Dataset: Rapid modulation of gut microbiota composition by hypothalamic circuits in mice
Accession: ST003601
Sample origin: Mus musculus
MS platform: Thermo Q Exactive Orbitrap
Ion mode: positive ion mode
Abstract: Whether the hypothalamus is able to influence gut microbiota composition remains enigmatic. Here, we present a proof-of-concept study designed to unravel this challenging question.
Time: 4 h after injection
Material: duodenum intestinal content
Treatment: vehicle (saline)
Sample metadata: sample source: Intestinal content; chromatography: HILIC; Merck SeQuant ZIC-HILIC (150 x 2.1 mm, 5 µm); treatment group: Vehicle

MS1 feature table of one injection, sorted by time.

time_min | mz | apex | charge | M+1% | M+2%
2.51 | 256.129 | 7.8e5 | - | - | -
2.51 | 387.223 | 2.9e5 | - | - | -
2.51 | 161.092 | 2.9e5 | - | - | -
2.51 | 185.092 | 2.1e5 | - | - | -
2.51 | 388.153 | 1.3e5 | - | - | -
2.51 | 362.138 | 9.8e4 | - | - | -
2.51 | 557.361 | 9.2e4 | - | - | -
2.51 | 383.228 | 5.2e4 | - | - | -
2.51 | 481.281 | 3.9e4 | - | - | -
2.57 | 484.313 | 7.0e5 | 1 | 25 | -
2.57 | 272.160 | 4.7e5 | 1 | 11 | -
2.57 | 524.344 | 2.7e5 | - | - | -
2.57 | 540.338 | 2.2e5 | 1 | 29 | -
2.57 | 147.076 | 1.9e5 | - | - | -
2.57 | 434.238 | 1.5e5 | - | - | -
2.57 | 405.180 | 1.3e5 | - | - | -
2.57 | 626.387 | 1.1e5 | - | - | -
2.57 | 223.169 | 1.1e5 | - | - | -
2.57 | 327.166 | 1.1e5 | - | - | -
2.57 | 544.313 | 1.0e5 | - | - | -
2.57 | 573.357 | 8.8e4 | - | - | -
2.57 | 100.112 | 7.8e4 | - | - | -
2.57 | 346.143 | 6.7e4 | - | - | -
2.57 | 770.568 | 6.0e4 | - | - | -
2.57 | 95.057 | 5.0e4 | - | - | -
2.62 | 498.328 | 1.6e6 | 1 | 22 | -
2.62 | 529.294 | 1.3e6 | 1 | 29 | -
2.62 | 150.058 | 1.3e6 | - | - | -
2.62 | 371.228 | 7.8e5 | 1 | 16 | -
2.62 | 512.308 | 5.9e5 | - | - | -
2.62 | 788.543 | 5.7e5 | 1 | 42 | -
2.62 | 769.481 | 4.5e5 | - | - | -
2.62 | 276.101 | 4.1e5 | - | - | -
2.62 | 321.111 | 4.0e5 | - | - | -
2.62 | 344.218 | 3.5e5 | - | - | -
2.62 | 202.107 | 3.4e5 | - | - | -
2.62 | 420.245 | 3.0e5 | - | - | -
2.62 | 790.558 | 3.0e5 | 1 | 50 | -
2.62 | 226.143 | 2.4e5 | - | - | -
2.62 | 375.169 | 2.0e5 | - | - | -
